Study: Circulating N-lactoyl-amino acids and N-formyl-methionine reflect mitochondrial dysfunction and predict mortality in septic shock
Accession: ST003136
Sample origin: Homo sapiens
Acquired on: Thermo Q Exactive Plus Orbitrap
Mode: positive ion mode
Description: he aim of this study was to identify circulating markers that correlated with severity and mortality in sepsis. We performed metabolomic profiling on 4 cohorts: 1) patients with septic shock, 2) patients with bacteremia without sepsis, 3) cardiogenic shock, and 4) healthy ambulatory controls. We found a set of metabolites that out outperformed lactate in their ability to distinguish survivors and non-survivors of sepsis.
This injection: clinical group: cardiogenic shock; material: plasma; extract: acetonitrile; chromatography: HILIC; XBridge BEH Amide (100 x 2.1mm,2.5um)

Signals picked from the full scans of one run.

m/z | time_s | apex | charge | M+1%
302.135 | 435 | 7.7e5 | 1 | 13
178.059 | 435 | 1.3e5 | - | -
142.086 | 435 | 6.7e4 | - | -
184.073 | 438 | 3.4e5 | - | -
304.161 | 442 | 1.0e5 | - | -
730.237 | 444 | 6.9e4 | - | -
279.155 | 445 | 3.1e5 | 1 | 10
263.160 | 445 | 1.5e5 | 1 | 12
290.146 | 445 | 8.0e4 | - | -
250.892 | 445 | 6.9e4 | - | -
184.108 | 448 | 1.2e5 | - | -
70.065 | 451 | 1.1e5 | - | -
317.056 | 453 | 3.2e5 | - | -
172.108 | 453 | 3.0e5 | 1 | 7
186.912 | 453 | 1.8e5 | - | -
234.918 | 453 | 1.3e5 | - | -
71.060 | 453 | 1.2e5 | - | -
375.224 | 453 | 1.1e5 | - | -
155.129 | 453 | 1.1e5 | - | -
225.132 | 453 | 8.6e4 | - | -
258.980 | 453 | 6.5e4 | - | -
244.165 | 453 | 5.9e4 | - | -
204.148 | 454 | 7.4e5 | 1 | 5
158.129 | 454 | 4.1e5 | 1 | 8
188.115 | 454 | 1.1e5 | - | -
142.939 | 454 | 1.0e5 | - | -
259.140 | 454 | 9.9e4 | - | -
226.988 | 454 | 6.2e4 | - | -
219.170 | 457 | 6.4e4 | - | -
78.956 | 457 | 6.3e4 | - | -
180.904 | 458 | 1.8e5 | - | -
164.921 | 458 | 1.4e5 | - | -
184.920 | 458 | 6.0e4 | - | -
164.930 | 459 | 6.2e5 | - | -
144.927 | 459 | 5.3e5 | - | -
236.998 | 459 | 1.7e5 | - | -
168.946 | 459 | 1.4e5 | - | -
399.144 | 459 | 1.4e5 | 1 | 20
218.150 | 459 | 7.7e4 | - | -
226.904 | 459 | 7.2e4 | - | -
242.642 | 459 | 6.4e4 | - | -
357.122 | 460 | 2.7e5 | 1 | 16
361.019 | 460 | 6.0e4 | - | -
124.087 | 462 | 2.1e5 | - | -
284.889 | 462 | 6.0e4 | - | -
160.901 | 463 | 7.2e4 | - | -
233.150 | 466 | 2.4e5 | 1 | 11
224.139 | 468 | 6.5e4 | - | -
188.139 | 470 | 5.9e5 | 1 | 8
142.948 | 471 | 6.9e5 | - | -
174.124 | 471 | 1.3e5 | - | -
279.686 | 471 | 1.2e5 | 2 | 33
228.145 | 471 | 7.9e4 | - | -
262.907 | 472 | 1.2e5 | - | -
289.150 | 474 | 4.7e5 | 1 | 11
221.150 | 475 | 3.0e5 | 1 | 12
293.170 | 475 | 1.4e5 | 1 | 14
239.139 | 475 | 1.0e5 | - | -
309.165 | 475 | 6.1e4 | - | -
204.134 | 476 | 7.4e4 | - | -
142.948 | 479 | 6.8e5 | - | -
144.113 | 479 | 6.9e4 | - | -
175.109 | 480 | 2.4e5 | - | -
175.107 | 480 | 9.6e4 | - | -
158.922 | 480 | 8.8e4 | - | -
175.043 | 483 | 8.1e4 | - | -
175.197 | 483 | 6.4e4 | - | -
114.066 | 484 | 4.5e5 | - | -
145.108 | 484 | 1.3e5 | - | -
157.108 | 484 | 7.2e4 | - | -
130.123 | 484 | 6.7e4 | - | -
197.101 | 485 | 6.8e5 | 1 | 7
175.125 | 485 | 4.5e5 | - | -
114.091 | 485 | 4.1e5 | - | -
219.083 | 485 | 2.5e5 | - | -
218.150 | 485 | 1.1e5 | - | -
175.042 | 485 | 1.0e5 | - | -
70.065 | 487 | 2.9e5 | - | -
213.075 | 487 | 9.4e4 | - | -
177.061 | 487 | 9.1e4 | - | -
349.230 | 487 | 6.8e4 | - | -
176.116 | 488 | 1.0e6 | 1 | 7
127.098 | 488 | 9.7e5 | 1 | 6
158.092 | 488 | 4.0e5 | 1 | 8
252.134 | 488 | 3.3e5 | 1 | 10
112.087 | 488 | 1.8e5 | - | -
85.076 | 488 | 8.6e4 | - | -
119.090 | 488 | 7.3e4 | - | -
146.092 | 488 | 6.8e4 | - | -
102.091 | 489 | 8.1e5 | - | -
191.139 | 489 | 5.9e5 | 1 | 8
117.074 | 489 | 1.6e5 | - | -
155.079 | 489 | 9.4e4 | - | -
157.108 | 489 | 8.0e4 | - | -
161.121 | 489 | 6.9e4 | - | -
112.076 | 490 | 6.4e4 | - | -
129.102 | 492 | 4.0e5 | 1 | 8
74.024 | 492 | 6.6e4 | - | -
191.076 | 493 | 1.1e6 | 1 | 7
102.091 | 493 | 1.0e6 | 1 | 5
162.132 | 493 | 9.0e5 | 1 | 3
128.071 | 493 | 5.3e5 | 1 | 5
98.096 | 493 | 4.5e5 | 1 | 6
99.092 | 493 | 3.8e5 | 1 | 7
183.110 | 493 | 1.9e5 | - | -
113.107 | 493 | 1.7e5 | - | -
205.092 | 493 | 1.1e5 | - | -
359.164 | 493 | 9.3e4 | - | -
85.065 | 493 | 8.9e4 | - | -
117.102 | 493 | 8.2e4 | - | -
327.008 | 493 | 7.9e4 | - | -
231.069 | 493 | 7.4e4 | - | -
177.126 | 493 | 6.5e4 | - | -
169.095 | 494 | 1.2e6 | 1 | 7
148.116 | 494 | 9.8e5 | 1 | 3
115.087 | 494 | 9.2e5 | 1 | 6
80.049 | 494 | 4.0e5 | - | -
144.138 | 494 | 1.8e5 | - | -
289.053 | 494 | 1.7e5 | 1 | 11
311.035 | 494 | 1.5e5 | - | -
185.069 | 494 | 1.3e5 | - | -
207.051 | 494 | 1.2e5 | - | -
190.157 | 494 | 1.1e5 | - | -
273.080 | 494 | 1.1e5 | - | -
492.114 | 494 | 7.8e4 | - | -
142.086 | 494 | 7.5e4 | - | -
260.197 | 495 | 6.8e5 | 1 | 14
179.128 | 495 | 6.1e5 | 2 | 17
357.249 | 495 | 4.4e5 | 1 | 19
514.096 | 495 | 9.3e4 | 1 | 31
536.078 | 495 | 6.0e4 | - | -
144.102 | 498 | 3.0e5 | - | -
134.100 | 499 | 1.8e5 | - | -
130.097 | 503 | 3.9e5 | - | -
143.118 | 503 | 7.1e4 | - | -
114.066 | 504 | 4.7e5 | - | -
126.091 | 504 | 9.0e4 | - | -
185.128 | 506 | 6.1e4 | - | -
175.144 | 507 | 5.4e5 | - | -
114.091 | 507 | 4.6e5 | - | -
309.165 | 508 | 7.6e4 | - | -
130.123 | 516 | 5.9e4 | - | -
142.948 | 517 | 6.0e5 | - | -
298.187 | 528 | 4.8e5 | 1 | 14
128.954 | 529 | 5.7e5 | - | -
325.160 | 533 | 6.9e4 | - | -
122.081 | 540 | 9.7e5 | - | -
170.092 | 540 | 9.2e5 | - | -
156.077 | 540 | 7.5e5 | - | -
128.953 | 540 | 5.5e5 | - | -
159.149 | 540 | 5.0e5 | - | -
118.123 | 540 | 4.4e5 | - | -
99.067 | 540 | 7.0e4 | - | -
471.976 | 540 | 6.1e4 | - | -
88.076 | 542 | 7.4e5 | - | -
367.991 | 543 | 8.2e5 | 1 | 11
389.973 | 543 | 3.6e5 | - | -
383.965 | 543 | 1.3e5 | - | -
712.993 | 543 | 6.0e4 | 1 | 36
235.092 | 544 | 8.3e5 | 1 | 8
142.948 | 544 | 5.4e5 | - | -
331.054 | 544 | 2.7e5 | 1 | 12
344.014 | 544 | 1.8e5 | 1 | 10
465.968 | 544 | 1.7e5 | - | -
302.019 | 544 | 1.4e5 | - | -
443.986 | 544 | 1.3e5 | - | -
487.950 | 544 | 1.2e5 | - | -
405.947 | 544 | 1.0e5 | 1 | 15
324.001 | 544 | 8.0e4 | - | -
347.012 | 551 | 3.1e5 | - | -
170.092 | 557 | 7.8e5 | - | -
156.077 | 557 | 6.7e5 | - | -
133.097 | 557 | 6.0e5 | - | -
142.948 | 557 | 5.8e5 | - | -
128.953 | 557 | 5.5e5 | - | -
315.065 | 557 | 6.4e4 | - | -
214.032 | 558 | 1.0e5 | - | -
170.092 | 562 | 6.9e5 | - | -
122.081 | 564 | 9.1e5 | - | -
156.077 | 565 | 6.5e5 | - | -
142.948 | 565 | 5.9e5 | - | -
128.953 | 565 | 5.8e5 | - | -
88.076 | 566 | 7.4e5 | - | -
156.077 | 577 | 6.3e5 | - | -
170.092 | 580 | 5.8e5 | - | -
128.953 | 587 | 6.3e5 | - | -
142.948 | 587 | 6.3e5 | - | -
170.092 | 587 | 5.5e5 | - | -
122.081 | 588 | 8.9e5 | - | -
128.953 | 595 | 6.1e5 | - | -
170.092 | 595 | 5.2e5 | - | -
156.077 | 596 | 5.3e5 | - | -
142.948 | 601 | 6.6e5 | - | -
128.953 | 601 | 6.3e5 | - | -
170.092 | 601 | 5.0e5 | - | -
88.076 | 613 | 7.4e5 | - | -
128.953 | 613 | 6.3e5 | - | -
156.077 | 613 | 4.8e5 | - | -
170.092 | 613 | 4.5e5 | - | -
142.948 | 617 | 6.4e5 | - | -
128.953 | 629 | 6.3e5 | - | -
88.076 | 632 | 7.5e5 | - | -
242.907 | 632 | 7.1e4 | - | -
128.953 | 633 | 6.6e5 | - | -
142.948 | 633 | 6.5e5 | - | -
220.925 | 633 | 2.8e5 | - | -
75.055 | 634 | 3.9e5 | - | -
118.123 | 646 | 4.4e5 | - | -
118.123 | 662 | 4.4e5 | - | -
156.077 | 662 | 3.7e5 | - | -
156.077 | 667 | 3.6e5 | - | -
80.049 | 668 | 3.9e5 | - | -
142.948 | 670 | 6.7e5 | - | -
300.892 | 671 | 8.5e4 | - | -
88.076 | 693 | 8.1e5 | - | -
118.123 | 705 | 4.6e5 | - | -
74.096 | 708 | 4.1e5 | - | -
74.096 | 728 | 4.1e5 | - | -
188.176 | 732 | 7.9e4 | - | -
114.066 | 739 | 2.1e5 | - | -
368.999 | 750 | 8.1e4 | - | -
347.017 | 755 | 2.0e5 | - | -
88.076 | 756 | 8.2e5 | - | -
215.016 | 762 | 3.1e5 | - | -
88.076 | 778 | 8.1e5 | - | -
114.066 | 789 | 2.0e5 | - | -
203.053 | 789 | 8.4e4 | - | -
198.943 | 791 | 1.5e5 | - | -
119.086 | 800 | 1.8e5 | - | -
176.961 | 808 | 1.8e5 | - | -
214.090 | 809 | 2.5e5 | - | -
135.080 | 809 | 2.0e5 | - | -
197.001 | 825 | 2.5e5 | 1 | 6
159.113 | 825 | 1.3e5 | 1 | 8
100.039 | 825 | 1.0e5 | - | -
98.060 | 825 | 8.2e4 | - | -
90.091 | 826 | 1.7e5 | - | -
114.055 | 826 | 1.2e5 | - | -
155.974 | 830 | 8.6e5 | - | -
173.985 | 830 | 2.8e5 | - | -
195.088 | 830 | 9.6e4 | - | -
278.954 | 830 | 6.2e4 | - | -
153.979 | 830 | 5.9e4 | - | -
88.039 | 831 | 8.2e4 | - | -
290.905 | 831 | 8.1e4 | - | -
122.081 | 833 | 9.7e5 | - | -
84.044 | 833 | 5.1e5 | 1 | 6
274.932 | 833 | 1.1e5 | - | -
118.050 | 833 | 6.1e4 | - | -
209.990 | 834 | 7.8e4 | - | -
196.951 | 835 | 6.0e4 | - | -
90.055 | 838 | 1.2e5 | - | -
136.076 | 838 | 1.0e5 | - | -
224.965 | 839 | 8.0e4 | - | -
88.076 | 842 | 9.1e5 | - | -
161.024 | 842 | 2.3e5 | - | -
208.991 | 843 | 8.2e5 | - | -
254.975 | 843 | 2.7e5 | - | -
199.009 | 843 | 1.0e5 | - | -
89.035 | 843 | 8.6e4 | - | -
88.058 | 844 | 2.1e5 | 1 | 8
240.000 | 844 | 9.4e4 | - | -
124.039 | 846 | 1.2e5 | - | -
122.060 | 846 | 1.0e5 | - | -
240.998 | 846 | 6.7e4 | - | -
263.038 | 846 | 5.9e4 | - | -
239.001 | 847 | 1.0e6 | - | -
104.071 | 847 | 3.0e5 | - | -
318.939 | 847 | 1.8e5 | 1 | 19
281.048 | 847 | 1.5e5 | - | -
313.983 | 847 | 1.5e5 | - | -
263.056 | 847 | 1.3e5 | - | -
430.161 | 847 | 1.0e5 | 1 | 22
126.055 | 847 | 9.6e4 | - | -
174.972 | 847 | 8.8e4 | - | -
317.172 | 847 | 7.1e4 | - | -
108.044 | 847 | 6.8e4 | - | -
144.066 | 847 | 6.3e4 | - | -
261.076 | 847 | 6.3e4 | - | -
293.098 | 848 | 2.3e5 | - | -
295.190 | 848 | 1.2e5 | - | -
259.061 | 848 | 7.4e4 | - | -
250.988 | 848 | 6.5e4 | - | -
75.055 | 850 | 4.9e5 | 1 | 3
189.058 | 850 | 1.7e5 | - | -
191.073 | 850 | 1.6e5 | - | -
165.021 | 850 | 8.5e4 | - | -
315.080 | 851 | 1.0e6 | 1 | 11
194.118 | 851 | 3.5e5 | 1 | 11
229.050 | 851 | 3.1e5 | - | -
231.066 | 851 | 2.5e5 | 1 | 7
243.134 | 851 | 8.1e4 | - | -
134.118 | 852 | 9.3e4 | - | -
172.097 | 852 | 6.9e4 | - | -
172.133 | 855 | 1.1e5 | - | -
217.107 | 855 | 9.6e4 | - | -
276.196 | 856 | 1.0e6 | 1 | 18
316.188 | 856 | 1.2e5 | - | -
108.056 | 856 | 6.2e4 | - | -
220.133 | 856 | 5.9e4 | - | -
339.264 | 858 | 1.9e5 | 1 | 16
122.071 | 858 | 1.6e5 | - | -
327.008 | 858 | 1.2e5 | - | -
329.005 | 858 | 1.1e5 | - | -
200.164 | 858 | 6.2e4 | - | -
228.196 | 859 | 2.3e5 | 1 | 15
120.056 | 859 | 2.0e5 | - | -
214.180 | 859 | 9.1e4 | - | -
137.071 | 859 | 8.2e4 | - | -
399.250 | 859 | 7.0e4 | - | -
149.082 | 859 | 6.1e4 | - | -
143.118 | 859 | 6.0e4 | - | -
122.081 | 860 | 1.2e6 | - | -
149.023 | 860 | 4.0e5 | 1 | 8
91.054 | 860 | 1.8e5 | 1 | 9
279.159 | 860 | 1.8e5 | 1 | 15
415.211 | 860 | 1.1e5 | 1 | 26
128.107 | 860 | 1.0e5 | - | -
432.238 | 860 | 8.2e4 | 1 | 27
174.077 | 860 | 7.0e4 | - | -
258.243 | 860 | 6.2e4 | - | -
313.143 | 862 | 3.7e5 | 1 | 20
205.086 | 862 | 1.1e5 | - | -
134.071 | 862 | 9.7e4 | - | -
288.253 | 862 | 9.5e4 | - | -
262.238 | 862 | 8.2e4 | - | -
358.201 | 862 | 5.9e4 | 1 | 29
290.269 | 863 | 6.4e5 | 1 | 16
256.263 | 863 | 7.6e4 | - | -
188.176 | 863 | 6.5e4 | - | -
282.279 | 864 | 6.8e4 | - | -
125.107 | 867 | 1.2e5 | - | -
142.123 | 867 | 9.4e4 | - | -
353.027 | 867 | 8.1e4 | - | -
382.200 | 867 | 6.5e4 | - | -
258.279 | 869 | 7.8e4 | 1 | 20
122.096 | 871 | 6.6e5 | 1 | 8
331.045 | 872 | 2.1e5 | 1 | 14
144.927 | 872 | 9.4e4 | - | -
274.274 | 872 | 8.4e4 | - | -
246.243 | 873 | 1.7e5 | 1 | 15
139.123 | 879 | 7.0e4 | - | -
304.300 | 881 | 1.7e5 | 1 | 22
346.310 | 881 | 7.7e4 | - | -
348.326 | 882 | 8.9e4 | 1 | 30
339.038 | 884 | 1.1e5 | - | -
224.095 | 884 | 9.4e4 | - | -
315.067 | 884 | 8.2e4 | 1 | 19
88.076 | 885 | 1.0e6 | - | -
230.248 | 885 | 3.3e5 | 1 | 13
317.056 | 885 | 2.8e5 | 1 | 11
396.916 | 886 | 7.9e4 | - | -
202.216 | 888 | 1.1e5 | - | -
359.124 | 892 | 2.2e5 | 1 | 16
337.142 | 892 | 2.0e5 | - | -
386.124 | 892 | 9.9e4 | - | -
289.071 | 892 | 9.4e4 | - | -
391.960 | 892 | 7.8e4 | 1 | 21
364.142 | 892 | 7.2e4 | 1 | 16
275.094 | 892 | 6.3e4 | - | -
330.098 | 892 | 6.2e4 | - | -
191.154 | 896 | 1.4e5 | 1 | 14
165.139 | 897 | 6.5e4 | - | -
360.985 | 898 | 6.4e4 | - | -
118.123 | 899 | 5.2e5 | - | -
100.112 | 899 | 4.2e5 | - | -
266.105 | 899 | 6.9e4 | - | -
74.096 | 901 | 5.2e5 | 1 | 5
177.139 | 901 | 1.9e5 | 1 | 12
288.087 | 901 | 6.9e4 | - | -
137.107 | 902 | 2.2e5 | 1 | 10
120.081 | 902 | 2.1e5 | 1 | 11
322.910 | 902 | 7.4e4 | 1 | 20
146.980 | 907 | 8.9e4 | - | -
700.627 | 913 | 6.6e4 | 1 | 57
114.091 | 917 | 5.0e5 | - | -
114.091 | 925 | 5.8e5 | - | -
